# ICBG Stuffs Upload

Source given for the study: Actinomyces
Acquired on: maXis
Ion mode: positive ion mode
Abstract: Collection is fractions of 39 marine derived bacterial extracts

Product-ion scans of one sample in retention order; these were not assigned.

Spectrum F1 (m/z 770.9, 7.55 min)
226.9   999; 159.0   539; 273.2   433; 259.1   371; 359.2   371; 673.3   371; 444.8   362; 514.2   362; 203.0   354; 515.3   354; 657.6   354; 337.1   345; 362.9   345; 137.1   336; 768.5   336; 387.2   327; 636.8   327; 698.7   327; 375.2   318; 539.3   318; 677.9   318; 73.5   310; 293.1   310; 542.7   310; 625.5   310; 768.4   310; 465.2   300; 433.8   292

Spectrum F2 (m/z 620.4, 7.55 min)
431.1   999; 584.6   857; 339.1   839; 620.4   839; 195.1   821; 241.9   767; 397.2   732; 265.1   714; 419.2   696; 618.5   696; 551.3   678; 588.8   678; 617.4   678; 141.0   660; 147.0   660; 177.0   660; 517.3   660; 578.9   660; 612.2   660; 618.6   660; 87.5   642; 469.3   642; 617.5   642; 620.6   625; 375.3   607; 620.4   607; 244.5   571; 564.3   571

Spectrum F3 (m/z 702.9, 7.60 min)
226.9   999; 228.0   408; 159.0   365; 364.9   274; 700.0   252; 702.9   247; 294.9   242; 309.1   242; 425.3   242; 642.5   242; 193.1   236; 216.9   236; 475.3   236; 154.6   231; 699.5   231; 700.5   231; 393.2   226; 152.1   220; 614.4   210; 302.1   204; 347.2   204; 371.2   204; 432.3   204; 359.3   199; 637.1   199; 701.4   199; 672.4   193; 265.1   183

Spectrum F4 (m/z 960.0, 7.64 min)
226.9   999; 107.2   456; 762.8   431; 561.3   422; 415.3   413; 144.9   405; 565.1   405; 107.3   396; 413.2   396; 146.8   388; 489.2   362; 459.2   353; 441.3   344; 487.4   344; 293.2   319; 357.2   319; 439.3   319; 380.9   310; 471.1   310; 135.0   301; 414.8   301; 628.5   301; 729.4   301; 897.6   301; 289.2   293; 352.9   293; 654.2   293; 510.4   284

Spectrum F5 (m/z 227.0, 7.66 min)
205.0   999; 159.0   430; 154.1   408; 209.1   344; 58.3   301; 211.1   75; 176.4   54

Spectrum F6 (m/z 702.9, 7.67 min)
227.0   999; 159.0   557; 434.9   266; 702.8   173; 321.3   164; 495.3   157; 227.0   154; 224.8   148; 614.5   145; 537.5   139; 591.4   139; 699.5   133; 417.3   130; 700.0   130; 447.3   127; 229.0   124; 573.5   121; 611.5   121; 635.6   121; 343.2   118; 378.3   118; 125.2   112; 225.1   112; 265.1   112; 336.9   112; 470.8   112; 387.2   109; 414.8   109

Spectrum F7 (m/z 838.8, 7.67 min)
226.9   999; 159.0   444; 362.9   321; 543.8   259; 47.7   255; 90.5   238; 501.8   238; 632.4   238; 511.2   206; 531.8   193; 252.0   189; 365.1   189; 679.4   189; 365.9   177; 372.2   177; 270.0   173; 97.1   169; 705.4   169; 788.1   169; 430.9   164; 91.0   156; 371.9   152; 634.5   152; 330.9   148; 579.1   148; 780.1   148; 422.6   140; 83.7   136

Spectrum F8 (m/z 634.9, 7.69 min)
226.9   999; 159.0   486; 445.3   306; 183.1   300; 633.0   295; 632.4   284; 416.2   279; 410.9   273; 176.9   268; 631.4   268; 486.8   251; 102.5   246; 160.0   246; 491.4   235; 297.9   229; 396.9   224; 590.8   224; 634.9   224; 631.3   213; 287.1   202; 182.7   197; 334.3   197; 363.2   191; 399.3   191; 463.3   191; 581.4   191; 192.0   186; 212.7   175

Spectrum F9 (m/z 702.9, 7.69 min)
226.9   999; 159.0   622; 228.0   463; 682.8   423; 291.1   397; 226.2   357; 618.0   337; 72.2   324; 380.1   318; 703.0   298; 191.1   291; 48.5   284; 365.0   284; 699.9   284; 377.2   271; 451.2   271; 699.5   271; 191.1   265; 390.2   265; 91.1   258; 277.2   258; 700.0   251; 588.7   238; 637.6   238; 363.9   232; 593.4   232; 334.3   225; 590.1   225

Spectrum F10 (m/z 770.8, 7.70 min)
227.0   999; 159.0   616; 269.4   427; 435.2   302; 558.0   295; 279.1   289; 349.2   289; 488.5   289; 589.8   283; 402.3   276; 228.0   270; 731.4   270; 695.6   264; 377.3   258; 736.5   258; 288.9   251; 439.7   251; 457.2   245; 527.4   245; 538.1   245; 548.4   245; 643.4   245; 257.9   232; 375.3   232; 416.9   232; 592.3   232; 430.9   226; 526.4   226

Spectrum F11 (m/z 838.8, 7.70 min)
226.9   999; 159.0   485; 430.9   395; 362.9   323; 228.0   300; 430.9   257; 241.1   252; 827.7   247; 224.9   243; 67.5   224; 651.5   224; 369.3   219; 628.2   219; 612.1   200; 363.9   190; 423.2   185; 304.9   176; 499.3   176; 485.4   171; 445.0   166; 688.5   166; 838.7   166; 275.1   162; 356.9   162; 577.5   162; 117.1   157; 579.5   157; 273.2   152

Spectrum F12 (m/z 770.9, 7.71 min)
227.0   999; 159.0   480; 403.3   315; 227.0   309; 592.4   298; 432.9   270; 292.2   260; 670.5   260; 457.4   254; 447.3   248; 555.8   248; 648.9   248; 595.5   237; 592.8   232; 747.5   232; 555.5   221; 592.8   221; 771.1   215; 177.0   204; 389.3   204; 680.7   199; 711.6   199; 263.1   193; 567.4   193; 335.3   188; 601.4   188; 768.6   188; 427.3   182

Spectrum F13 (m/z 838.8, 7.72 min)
226.9   999; 159.0   511; 362.9   212; 184.1   209; 357.3   194; 769.7   183; 259.1   175; 351.2   175; 364.9   175; 281.9   171; 275.9   168; 397.1   168; 470.3   168; 174.9   164; 228.0   164; 295.9   164; 583.4   164; 529.3   157; 217.1   149; 430.9   149; 596.3   149; 481.4   145; 814.2   145; 181.1   142; 347.2   142; 368.4   142; 615.7   142; 346.7   138

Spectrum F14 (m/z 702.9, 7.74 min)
159.0   999; 226.9   679; 518.9   358; 305.1   346; 700.0   339; 184.1   333; 208.1   333; 317.2   333; 353.2   333; 65.8   308; 175.1   295; 503.9   295; 645.7   295; 700.0   295; 274.7   289; 291.2   289; 299.1   283; 355.2   276; 702.5   270; 703.2   270; 619.4   264; 701.0   264; 643.4   258; 486.4   251; 699.6   251; 362.9   245; 183.1   239; 217.1   239

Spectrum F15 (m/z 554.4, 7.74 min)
554.4   999; 272.2   193; 217.1   169; 292.2   152; 387.3   152; 341.2   148; 142.1   145; 142.2   145; 91.0   141; 211.1   141; 401.0   141; 554.5   141; 341.1   138; 283.1   134; 353.2   134; 552.7   124; 345.4   121; 312.9   117; 474.7   117; 230.9   110; 253.1   110; 501.8   110; 552.4   110; 421.3   103; 308.2   100; 480.3   100; 552.3   100; 552.6   100

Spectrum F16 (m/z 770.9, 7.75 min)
226.9   999; 68.6   232; 222.9   208; 99.4   204; 312.9   204; 65.9   179; 326.8   165; 714.6   165; 189.7   158; 87.9   155; 255.1   155; 379.8   151; 607.4   151; 362.9   144; 379.2   144; 763.7   144; 123.1   141; 294.9   141; 368.9   141; 673.7   141; 207.1   137; 381.2   137; 424.9   137; 228.0   134; 670.5   134; 770.9   134; 141.0   130; 419.2   130

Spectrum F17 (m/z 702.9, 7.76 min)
226.9   999; 507.3   206; 474.2   197; 229.0   183; 362.9   174; 699.5   170; 159.0   167; 242.9   164; 305.9   147; 497.3   147; 670.4   147; 86.0   144; 91.0   144; 228.0   141; 355.2   141; 640.4   141; 377.2   138; 139.8   134; 54.4   131; 473.5   131; 490.3   131; 333.1   128; 216.1   124; 543.5   124; 700.5   124; 349.3   118; 582.5   118; 120.0   115

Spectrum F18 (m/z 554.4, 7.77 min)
554.4   999; 237.1   437; 458.8   279; 367.2   255; 215.1   221; 413.2   216; 269.5   211; 282.3   211; 528.2   202; 551.6   202; 509.3   197; 267.2   183; 285.1   183; 197.1   173; 323.9   173; 551.4   173; 552.5   173; 132.9   168; 402.3   159; 197.0   149; 251.1   149; 419.3   149; 497.4   139; 240.9   135; 292.3   135; 550.8   135; 311.1   130; 548.0   130

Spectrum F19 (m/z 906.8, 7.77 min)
226.9   999; 159.0   333; 430.9   278; 362.9   259; 245.0   236; 767.1   222; 431.9   213; 116.1   208; 432.9   208; 125.2   199; 228.0   199; 288.9   190; 433.9   185; 811.7   180; 170.4   171; 263.2   171; 431.0   171; 185.1   166; 225.7   166; 471.9   157; 540.4   157; 294.9   153; 434.9   153; 517.3   153; 137.0   148; 349.2   148; 483.2   148; 409.3   143

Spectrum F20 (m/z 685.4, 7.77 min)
661.4   999; 685.4   950; 649.9   868; 465.0   851; 135.0   835; 420.3   835; 162.9   802; 178.9   802; 367.3   769; 532.3   769; 159.0   753; 506.1   737; 539.9   737; 522.8   720; 619.9   720; 377.3   704; 683.4   704; 307.2   671; 329.3   638; 348.2   638; 359.0   638; 685.4   638; 129.0   622; 649.4   622; 265.1   606; 386.8   606; 299.3   590; 415.3   590

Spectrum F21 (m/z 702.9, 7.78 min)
226.9   999; 159.0   525; 617.9   290; 227.0   276; 629.4   276; 682.8   253; 161.0   239; 221.1   239; 203.1   235; 363.2   235; 699.5   235; 226.1   230; 387.2   230; 445.3   221; 672.5   221; 156.9   212; 229.0   207; 441.3   207; 566.8   207; 267.1   203; 58.7   198; 191.2   198; 427.2   198; 151.0   193; 342.9   193; 360.4   193; 357.2   189; 399.2   189

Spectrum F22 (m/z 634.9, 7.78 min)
227.0   999; 159.0   824; 64.8   356; 293.2   356; 151.4   331; 159.1   319; 370.2   306; 73.7   287; 96.2   287; 249.2   287; 381.2   287; 147.0   281; 448.4   281; 226.5   262; 410.3   250; 553.3   250; 590.0   250; 177.0   244; 389.3   244; 79.7   231; 107.2   231; 562.3   231; 607.2   231; 132.0   225; 227.0   225; 569.4   225; 599.4   225; 277.2   219

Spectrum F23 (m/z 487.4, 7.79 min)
308.9   999; 485.8   999; 487.4   886; 92.6   829; 219.1   754; 222.9   754; 277.2   754; 329.2   698; 487.4   698; 419.3   659; 429.3   622; 277.1   584; 317.2   584; 403.3   584; 487.3   584; 456.8   528; 291.1   509; 478.6   509; 240.9   490; 472.4   471; 391.2   452; 482.1   452; 485.4   452; 319.2   415; 428.4   415; 386.2   358; 481.9   339; 483.4   339

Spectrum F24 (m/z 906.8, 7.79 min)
227.0   999; 362.9   450; 159.0   343; 430.9   338; 832.0   269; 584.3   255; 362.9   250; 480.8   235; 298.9   220; 619.4   215; 326.1   206; 216.9   201; 858.6   201; 81.4   191; 228.0   191; 178.8   186; 487.5   186; 382.9   181; 699.5   181; 782.7   181; 156.2   176; 135.0   171; 236.1   171; 555.5   171; 354.9   166; 639.3   166; 140.8   162; 388.4   162

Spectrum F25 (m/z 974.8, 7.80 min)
226.9   999; 362.9   466; 390.7   272; 458.3   267; 259.1   261; 299.2   256; 560.8   256; 600.8   256; 408.8   246; 410.1   241; 460.7   241; 116.5   235; 389.3   235; 566.8   235; 383.2   225; 679.6   225; 464.2   220; 430.9   214; 755.2   214; 519.4   209; 430.9   204; 660.8   204; 686.4   204; 713.7   204; 251.1   199; 473.3   199; 738.9   199; 646.7   188

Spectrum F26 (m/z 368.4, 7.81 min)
368.4   999; 363.4   272; 220.8   247; 53.9   218; 268.3   203; 96.9   188; 167.3   188; 100.2   168; 123.1   143; 324.3   143; 215.2   129; 151.9   104; 368.1   74; 365.0   69

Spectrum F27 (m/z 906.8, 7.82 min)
227.0   999; 362.9   563; 149.0   309; 184.9   287; 159.0   276; 437.2   276; 228.0   270; 430.9   265; 149.2   260; 514.3   260; 110.7   254; 263.1   248; 295.0   243; 553.4   243; 345.2   237; 429.8   226; 85.7   221; 87.1   221; 229.0   221; 230.9   221; 371.2   221; 347.2   215; 601.8   215; 617.9   215; 660.9   215; 720.1   215; 740.6   215; 614.5   210

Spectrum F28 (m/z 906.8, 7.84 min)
227.0   999; 159.0   324; 362.9   292; 567.9   251; 419.9   242; 835.5   233; 176.9   228; 606.4   224; 634.6   214; 903.6   210; 131.2   205; 831.5   205; 873.6   201; 135.0   196; 174.9   196; 294.9   196; 372.2   187; 520.4   182; 107.0   178; 155.6   178; 229.1   178; 660.9   178; 109.5   173; 403.3   173; 229.5   169; 818.7   169; 493.8   160; 574.8   160

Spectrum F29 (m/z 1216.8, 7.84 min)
1216.8   999; 227.0   503; 1216.9   456; 898.7   448; 789.6   440; 225.2   401; 541.2   401; 743.8   401; 249.2   370; 690.7   370; 275.2   354; 337.9   354; 220.9   330; 362.9   330; 873.0   330; 774.9   322; 997.8   322; 767.7   315; 800.8   315; 282.2   291; 400.8   291; 846.8   291; 1208.5   291; 459.4   283; 1076.5   283; 388.9   275; 660.8   275; 675.9   268

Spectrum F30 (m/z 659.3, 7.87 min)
659.3   999; 503.3   71; 659.5   67; 311.1   61; 124.1   60; 627.4   59; 139.7   57; 438.8   57; 324.9   55; 356.2   54; 461.3   54; 392.2   52; 122.1   51; 133.1   51; 432.3   50; 159.0   49; 299.9   49; 333.9   49; 377.2   49; 478.6   49; 584.1   49; 595.4   49; 323.1   47; 657.4   47; 659.0   47; 339.0   46; 576.0   46; 467.2   45

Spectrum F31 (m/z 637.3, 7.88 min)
581.2   999; 337.0   739; 393.1   481; 525.2   439; 582.2   394; 227.0   230; 147.1   205; 338.0   205; 526.2   188; 141.1   172; 175.0   164; 469.1   152; 227.0   127; 583.2   123; 151.0   119; 470.1   116; 239.0   106; 637.3   103; 394.1   97; 337.1   95; 58.9   85; 152.0   85; 71.7   79; 261.0   79; 414.1   79; 337.9   78; 189.2   75; 240.1   75

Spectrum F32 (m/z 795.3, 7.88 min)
659.3   999; 660.3   541; 661.3   186; 660.4   144; 728.3   129; 227.0   116; 765.9   112; 662.3   107; 727.3   92; 483.8   90; 677.5   86; 320.9   84; 599.1   82; 793.6   81; 135.0   79; 280.9   79; 447.3   77; 323.2   73; 652.7   73; 735.7   73; 659.2   71; 731.0   71; 792.5   71; 581.3   69; 760.2   67; 600.5   66; 679.3   66; 229.7   64

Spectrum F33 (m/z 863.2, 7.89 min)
159.0   999; 660.3   605; 659.3   566; 226.9   440; 661.3   248; 50.8   208; 114.0   195; 155.6   189; 224.7   169; 498.3   169; 670.8   169; 309.9   152; 318.8   149; 347.8   149; 842.9   149; 77.1   146; 337.9   146; 659.3   146; 769.1   146; 859.4   146; 105.2   142; 747.6   142; 406.9   132; 298.9   129; 510.8   129; 677.3   129; 728.3   129; 57.2   126

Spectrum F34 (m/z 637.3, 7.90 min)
581.2   999; 337.0   790; 582.2   547; 525.2   517; 393.1   509; 147.1   394; 394.1   216; 227.0   206; 163.0   192; 338.0   151; 469.1   147; 175.0   129; 141.1   126; 526.2   107; 307.0   103; 151.0   99; 239.0   97; 227.0   93; 637.3   88; 133.0   81; 159.0   74; 295.1   74; 169.1   71; 133.1   67; 240.0   67; 583.2   66; 469.2   63; 189.2   60

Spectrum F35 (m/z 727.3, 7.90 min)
659.3   999; 660.3   415; 661.3   227; 662.3   72; 725.5   69; 686.8   68; 659.6   62; 727.5   62; 315.2   59; 649.9   59; 686.4   59; 277.4   53; 662.3   53; 563.9   50; 518.5   49; 230.9   48; 590.8   48; 659.8   48; 720.1   48; 723.5   48; 727.6   47; 414.8   46; 147.1   45; 367.1   45; 685.4   45; 263.2   44; 617.4   44; 727.3   44

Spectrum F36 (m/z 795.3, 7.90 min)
659.3   999; 660.3   478; 159.0   256; 519.2   206; 727.3   183; 763.5   183; 295.1   177; 640.8   177; 125.1   174; 763.4   164; 680.9   160; 326.7   154; 91.0   151; 436.5   151; 557.5   151; 534.1   138; 437.0   134; 659.7   134; 660.7   134; 158.9   131; 249.9   131; 320.9   131; 663.3   131; 795.0   131; 85.6   128; 135.0   124; 227.0   124; 613.6   124

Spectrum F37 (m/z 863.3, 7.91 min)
660.3   999; 227.0   834; 228.0   593; 659.3   563; 561.4   488; 392.7   466; 242.9   428; 521.8   413; 524.8   368; 108.0   353; 755.5   353; 92.3   346; 184.9   346; 325.1   346; 487.4   346; 628.8   346; 727.3   330; 159.0   323; 242.9   323; 379.8   315; 453.2   308; 831.0   308; 850.8   308; 861.4   308; 51.6   293; 659.6   293; 554.9   285; 659.1   285

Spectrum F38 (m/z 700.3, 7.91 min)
659.3   999; 660.3   392; 661.3   105; 159.0   70; 227.0   64; 677.3   29; 428.8   26; 659.5   25; 600.5   23; 193.1   23; 526.2   23; 629.9   22; 655.4   22; 692.4   22; 697.8   22; 660.4   21; 489.9   21; 531.7   21; 606.1   21; 402.8   20; 574.4   20; 660.4   20

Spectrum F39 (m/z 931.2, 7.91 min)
226.9   999; 159.0   473; 659.3   427; 727.3   284; 660.3   255; 211.7   208; 263.1   185; 297.2   182; 441.4   172; 179.1   169; 895.6   165; 91.0   159; 291.2   159; 459.3   155; 362.9   152; 793.5   152; 666.3   149; 179.1   146; 521.1   146; 131.2   142; 209.1   142; 588.2   142; 255.1   139; 306.1   139; 331.1   136; 538.3   136; 406.9   132; 575.3   132

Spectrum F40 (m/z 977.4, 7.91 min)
227.0   999; 430.9   219; 530.0   198; 660.3   172; 362.9   168; 277.1   165; 772.8   161; 322.9   158; 439.2   158; 407.9   155; 624.8   155; 137.1   151; 270.9   151; 343.3   148; 216.9   145; 642.7   145; 774.2   141; 372.3   138; 232.4   135; 774.8   135; 140.0   131; 205.0   131; 283.5   131; 617.2   131; 294.9   128; 678.8   128; 797.3   128; 211.1   124

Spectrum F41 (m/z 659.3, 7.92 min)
659.3   999; 659.4   218; 184.9   183; 391.2   172; 240.2   163; 610.1   160; 171.1   155; 383.2   149; 183.1   140; 299.1   140; 401.2   140; 363.2   137; 287.2   135; 252.9   132; 260.9   132; 657.6   132; 230.9   129; 263.9   129; 609.1   129; 630.8   129; 461.4   126; 641.4   126; 528.8   123; 592.0   123; 147.5   120; 162.9   120; 493.3   120; 617.4   120

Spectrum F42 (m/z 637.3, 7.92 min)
227.0   999; 337.0   779; 581.2   592; 159.0   435; 469.1   408; 525.2   372; 582.2   368; 635.4   317; 147.1   302; 526.2   274; 143.3   231; 393.1   227; 343.8   215; 398.9   204; 339.0   200; 390.9   196; 394.7   192; 295.1   188; 304.2   184; 106.1   180; 104.5   176; 309.4   176; 525.3   176; 334.2   172; 581.3   168; 583.3   168; 337.2   165; 581.6   165

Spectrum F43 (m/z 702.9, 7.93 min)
226.9   999; 659.3   628; 660.3   325; 159.0   268; 362.9   185; 699.1   174; 235.1   171; 115.8   168; 203.1   160; 336.9   157; 122.4   154; 380.2   148; 679.1   148; 701.2   148; 193.1   140; 113.2   137; 699.9   134; 149.9   131; 447.3   131; 700.5   131; 703.1   131; 158.2   128; 311.0   128; 371.2   126; 700.0   126; 227.9   123; 348.9   123; 555.5   123

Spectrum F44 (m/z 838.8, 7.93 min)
226.9   999; 430.9   463; 159.0   399; 362.9   321; 177.2   296; 569.8   214; 294.9   206; 509.2   201; 173.1   197; 541.4   197; 163.0   180; 167.6   180; 371.1   176; 678.8   176; 267.3   171; 295.0   171; 541.5   171; 588.0   171; 733.6   171; 835.5   171; 255.3   167; 375.3   167; 414.2   167; 835.5   163; 696.0   159; 753.7   159; 836.5   159; 456.3   154

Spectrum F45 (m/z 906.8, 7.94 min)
226.9   999; 159.0   297; 228.0   282; 362.9   233; 707.2   217; 691.8   202; 384.2   198; 96.2   195; 278.8   195; 309.1   187; 637.5   183; 101.4   179; 419.3   175; 473.3   175; 242.9   172; 367.0   168; 466.2   168; 627.6   168; 905.2   168; 160.0   164; 401.7   164; 362.9   160; 456.3   160; 465.2   160; 740.7   160; 159.0   153; 396.2   153; 670.8   153

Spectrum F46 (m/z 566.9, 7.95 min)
227.0   999; 159.0   692; 464.2   401; 113.1   291; 533.8   291; 564.4   285; 223.2   274; 119.8   269; 250.1   258; 261.1   258; 46.4   247; 158.9   247; 361.2   247; 303.2   241; 73.3   230; 159.1   230; 177.2   230; 563.4   230; 564.5   230; 320.8   225; 197.1   220; 230.9   220; 429.5   220; 160.0   214; 340.9   214; 363.1   214; 366.8   214; 368.2   214

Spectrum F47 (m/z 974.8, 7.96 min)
227.0   999; 159.0   298; 362.9   285; 566.9   205; 777.7   191; 271.0   188; 227.0   181; 685.1   178; 364.9   161; 133.0   151; 907.6   151; 263.2   148; 363.9   148; 177.2   144; 350.2   144; 428.9   144; 503.3   144; 702.8   144; 327.2   141; 430.9   141; 531.4   141; 91.0   134; 102.1   134; 226.2   134; 574.9   131; 393.1   127; 152.3   124; 372.2   124

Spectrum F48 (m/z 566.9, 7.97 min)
226.9   999; 159.0   614; 532.9   270; 537.3   270; 184.9   266; 260.7   266; 162.9   252; 336.8   247; 235.1   234; 462.4   225; 93.1   220; 432.7   220; 91.0   215; 238.8   211; 252.9   202; 120.7   192; 532.4   192; 564.9   192; 271.1   188; 329.1   188; 371.2   188; 161.0   183; 158.2   179; 322.9   179; 362.9   179; 115.1   174; 155.1   174; 179.0   174

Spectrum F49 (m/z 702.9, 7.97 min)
227.0   999; 159.0   914; 659.3   312; 362.9   255; 570.1   235; 702.6   235; 51.9   208; 700.4   193; 360.3   185; 525.8   185; 265.1   177; 448.0   174; 700.9   174; 182.2   170; 663.0   170; 699.6   170; 228.0   166; 417.3   166; 191.9   162; 683.4   158; 298.9   154; 589.1   154; 91.0   150; 151.2   150; 294.9   150; 699.7   150; 601.4   147; 601.5   147

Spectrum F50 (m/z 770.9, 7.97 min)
226.9   999; 362.9   269; 159.0   186; 294.9   177; 770.5   165; 347.8   163; 767.7   157; 372.2   154; 430.9   151; 421.3   148; 541.3   145; 228.0   142; 767.4   136; 228.9   133; 389.2   133; 235.1   130; 431.3   130; 767.0   130; 364.9   127; 700.4   127; 706.5   127; 207.1   124; 321.1   118; 576.4   118; 739.0   118; 135.1   115; 301.2   115; 398.9   115

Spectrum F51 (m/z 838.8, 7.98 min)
227.0   999; 159.0   410; 362.9   318; 783.8   216; 575.5   172; 534.3   149; 795.8   147; 463.3   141; 730.8   141; 175.0   138; 294.9   133; 405.2   130; 162.9   125; 838.7   122; 770.9   119; 371.2   116; 510.8   116; 535.5   116; 105.1   113; 163.0   108; 430.8   108; 515.4   108; 719.5   108; 836.9   108; 79.0   105; 430.9   105; 500.9   105; 216.1   102
